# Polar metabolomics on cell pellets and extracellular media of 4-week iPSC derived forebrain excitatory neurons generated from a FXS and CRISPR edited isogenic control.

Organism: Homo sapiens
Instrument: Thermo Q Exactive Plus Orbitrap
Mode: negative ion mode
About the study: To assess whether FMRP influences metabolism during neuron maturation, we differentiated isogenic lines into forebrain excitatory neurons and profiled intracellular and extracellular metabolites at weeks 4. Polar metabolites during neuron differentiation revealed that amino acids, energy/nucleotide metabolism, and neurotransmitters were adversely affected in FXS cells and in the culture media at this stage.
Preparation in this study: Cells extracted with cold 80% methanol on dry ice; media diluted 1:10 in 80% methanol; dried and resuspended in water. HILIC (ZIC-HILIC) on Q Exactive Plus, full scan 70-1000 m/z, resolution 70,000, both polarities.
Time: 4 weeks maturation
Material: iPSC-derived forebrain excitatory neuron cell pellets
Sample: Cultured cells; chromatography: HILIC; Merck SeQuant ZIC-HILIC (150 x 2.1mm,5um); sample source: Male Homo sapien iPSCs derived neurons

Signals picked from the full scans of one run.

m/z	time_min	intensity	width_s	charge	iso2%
115.029	3.25	6.6e5	20	-	-
199.073	3.25	6.5e5	19	-	-
170.046	3.25	6.4e5	7	-	-
189.041	3.25	6.3e5	17	-	-
117.045	3.25	6.1e5	20	-	-
218.068	3.25	6.0e5	19	-	-
240.089	3.25	6.0e5	5	-	-
144.019	3.25	5.9e5	7	-	-
212.057	3.25	5.8e5	7	-	-
213.078	3.25	5.7e5	7	-	-
153.030	3.25	5.6e5	19	-	-
215.093	3.25	5.5e5	17	-	-
119.035	3.25	5.4e5	7	-	-
217.073	3.25	5.4e5	11	-	-
119.048	3.25	5.4e5	17	-	-
146.046	3.25	5.2e5	16	-	-
181.051	3.25	5.2e5	7	-	-
197.083	3.25	5.1e5	17	-	-
126.030	3.25	5.1e5	17	-	-
201.089	3.25	5.0e5	17	-	-
190.062	3.25	5.0e5	17	-	-
257.116	3.25	5.0e5	6	-	-
244.084	3.25	4.9e5	5	-	-
230.068	3.25	4.8e5	17	-	-
141.020	3.25	4.8e5	6	-	-
93.045	3.25	4.7e5	19	-	-
207.088	3.25	4.6e5	17	-	-
180.077	3.25	4.6e5	31	-	-
137.071	3.25	4.4e5	26	-	-
187.098	3.25	4.2e5	20	-	-
219.088	3.25	4.1e5	19	-	-
168.041	3.25	3.9e5	7	-	-
141.066	3.25	3.7e5	19	-	-
197.058	3.25	3.6e5	17	-	-
195.067	3.25	3.4e5	17	-	-
170.072	3.25	3.4e5	16	-	-
176.093	3.25	3.4e5	6	-	-
216.052	3.25	3.3e5	9	-	-
174.030	3.25	3.1e5	6	-	-
194.056	3.25	3.0e5	11	-	-
201.041	3.25	3.0e5	17	-	-
153.066	3.25	3.0e5	17	-	-
281.116	3.25	2.9e5	6	-	-
208.062	3.25	2.9e5	10	-	-
139.061	3.25	2.9e5	7	-	-
257.079	3.25	2.6e5	10	-	-
207.052	3.25	2.6e5	17	-	-
197.046	3.25	2.3e5	9	-	-
167.045	3.25	2.3e5	16	-	-
211.062	3.25	2.2e5	6	-	-
219.052	3.25	2.2e5	9	-	-
129.030	3.25	2.1e5	13	-	-
192.041	3.25	2.0e5	14	-	-
112.014	3.25	1.9e5	27	-	-
236.094	3.25	1.9e5	6	-	-
209.058	3.25	1.9e5	14	-	-
223.083	3.25	1.8e5	4	-	-
126.066	3.25	1.7e5	10	-	-
266.080	3.25	1.7e5	4	-	-
243.064	3.25	1.6e5	4	-	-
234.063	3.25	1.5e5	6	-	-
254.080	3.25	1.5e5	4	-	-
310.143	3.25	1.5e5	6	-	-
247.084	3.25	1.5e5	4	-	-
258.111	3.25	1.5e5	4	-	-
254.069	3.25	1.3e5	4	-	-
339.133	3.27	8.8e4	4	-	-
268.121	3.27	8.7e4	9	-	-
157.086	3.29	1.7e5	16	-	-
135.970	3.29	1.7e5	21	-	-
176.038	3.32	2.8e5	17	-	-
250.094	3.32	9.0e4	4	-	-
284.091	3.32	8.5e4	4	-	-
311.127	3.32	8.5e4	4	-	-
237.089	3.32	6.6e5	31	-	-
239.105	3.32	6.1e5	9	-	-
243.100	3.32	5.8e5	13	1	-
229.084	3.32	5.4e5	9	-	-
230.068	3.32	3.6e5	9	-	-
244.084	3.32	3.5e5	8	-	-
253.085	3.32	3.5e5	7	-	-
230.105	3.34	6.5e5	8	-	-
255.100	3.34	5.5e5	8	-	-
224.094	3.34	5.2e5	8	-	-
226.073	3.34	5.2e5	8	-	-
223.074	3.34	4.5e5	8	-	-
252.100	3.34	3.9e5	8	-	-
269.116	3.34	3.8e5	8	-	-
106.043	3.34	3.2e5	6	-	-
106.035	3.34	2.4e5	6	-	-
199.081	3.34	2.2e5	6	-	-
174.086	3.34	1.9e5	6	-	-
211.081	3.34	1.9e5	7	-	-
188.046	3.34	1.9e5	10	-	-
214.092	3.34	1.9e5	10	-	-
165.066	3.34	1.8e5	17	-	-
167.045	3.34	1.8e5	6	-	-
151.025	3.34	1.8e5	11	-	-
209.068	3.34	1.7e5	6	-	-
224.058	3.34	1.6e5	9	-	-
143.082	3.34	1.4e5	6	-	-
225.053	3.34	1.2e5	4	-	-
262.085	3.34	1.1e5	4	-	-
268.132	3.34	1.1e5	4	-	-
324.122	3.34	1.0e5	6	-	-
298.143	3.34	9.9e4	9	-	-
175.025	3.37	2.6e5	6	-	-
186.067	3.37	2.6e5	30	-	-
96.032	3.37	2.5e5	6	-	-
145.015	3.37	2.3e5	11	-	-
179.093	3.37	2.3e5	40	-	-
99.008	3.37	2.1e5	27	-	-
139.075	3.37	2.0e5	10	-	-
125.054	3.37	1.6e5	6	-	-
140.034	3.37	1.6e5	19	-	-
203.076	3.37	1.5e5	6	-	-
106.036	3.39	3.8e5	7	-	-
187.081	3.39	3.0e5	42	-	-
192.077	3.39	2.9e5	11	-	-
215.057	3.39	2.7e5	11	-	-
134.046	3.39	2.4e5	11	-	-
186.041	3.39	2.4e5	30	-	-
208.062	3.39	2.3e5	7	-	-
181.072	3.39	2.1e5	10	-	-
204.052	3.39	2.0e5	11	-	-
192.041	3.39	1.9e5	6	-	-
96.019	3.39	1.8e5	7	-	-
226.093	3.39	1.7e5	7	-	-
171.102	3.39	1.7e5	132	-	-
105.032	3.39	1.7e5	6	-	-
184.069	3.39	1.6e5	11	-	-
185.057	3.39	1.6e5	10	-	-
109.998	3.39	1.4e5	6	-	-
178.081	3.39	1.4e5	9	-	-
223.083	3.39	1.3e5	4	-	-
293.116	3.39	1.2e5	4	-	-
242.116	3.39	1.1e5	4	-	-
311.138	3.39	1.0e5	4	-	-
113.023	3.41	1.8e5	16	-	-
130.050	3.41	1.4e5	13	-	-
229.092	3.41	1.3e5	6	-	-
233.115	3.41	1.1e5	4	-	-
281.127	3.41	1.0e5	4	-	-
117.055	3.46	1.9e5	24	-	-
260.079	3.46	1.2e5	7	-	-
154.086	3.49	1.0e5	6	-	-
262.085	3.49	9.3e4	4	-	-
242.116	3.49	8.3e4	4	-	-
311.138	3.49	8.0e4	4	-	-
116.927	3.51	2.1e5	98	-	-
170.996	3.51	1.6e5	11	-	-
162.959	3.51	1.5e5	6	-	-
112.039	3.56	5.2e5	153	-	-
109.003	3.56	4.9e5	27	-	-
132.039	3.56	4.7e5	30	-	-
84.019	3.56	4.4e5	30	-	-
155.045	3.56	4.1e5	17	-	-
125.071	3.56	4.0e5	60	-	-
187.073	3.56	3.9e5	40	-	-
174.041	3.56	3.9e5	19	-	-
85.003	3.56	3.7e5	30	-	-
132.029	3.56	3.3e5	4	-	-
124.014	3.56	3.3e5	29	-	-
253.085	3.56	3.1e5	17	-	-
282.111	3.56	3.0e5	13	-	-
176.093	3.56	2.8e5	40	-	-
139.061	3.56	2.7e5	21	-	-
182.056	3.56	2.6e5	40	-	-
148.070	3.56	2.6e5	40	-	-
154.025	3.56	2.5e5	9	-	-
144.043	3.56	2.5e5	7	-	-
83.032	3.56	2.5e5	62	-	-
156.041	3.56	2.4e5	21	-	-
137.058	3.56	2.4e5	27	-	-
174.030	3.56	2.4e5	29	-	-
190.081	3.56	2.3e5	29	-	-
174.086	3.56	2.3e5	21	-	-
192.088	3.56	2.3e5	40	-	-
221.068	3.56	2.2e5	5	-	-
156.031	3.56	2.2e5	16	-	-
148.014	3.56	2.1e5	13	-	-
178.025	3.56	2.1e5	4	-	-
96.019	3.56	2.0e5	21	-	-
208.062	3.56	2.0e5	30	-	-
166.025	3.56	1.9e5	7	-	-
147.038	3.56	1.9e5	13	-	-
126.055	3.56	1.8e5	17	-	-
173.065	3.56	1.8e5	32	-	-
228.053	3.56	1.8e5	4	-	-
129.030	3.56	1.8e5	7	-	-
162.041	3.56	1.8e5	13	-	-
120.043	3.56	1.8e5	6	-	-
205.109	3.56	1.7e5	10	-	-
112.014	3.56	1.7e5	43	-	-
163.025	3.56	1.7e5	11	-	-
83.013	3.56	1.6e5	7	-	-
194.093	3.56	1.6e5	6	-	-
204.077	3.56	1.5e5	10	-	-
145.039	3.56	1.5e5	10	-	-
297.111	3.56	1.5e5	4	-	-
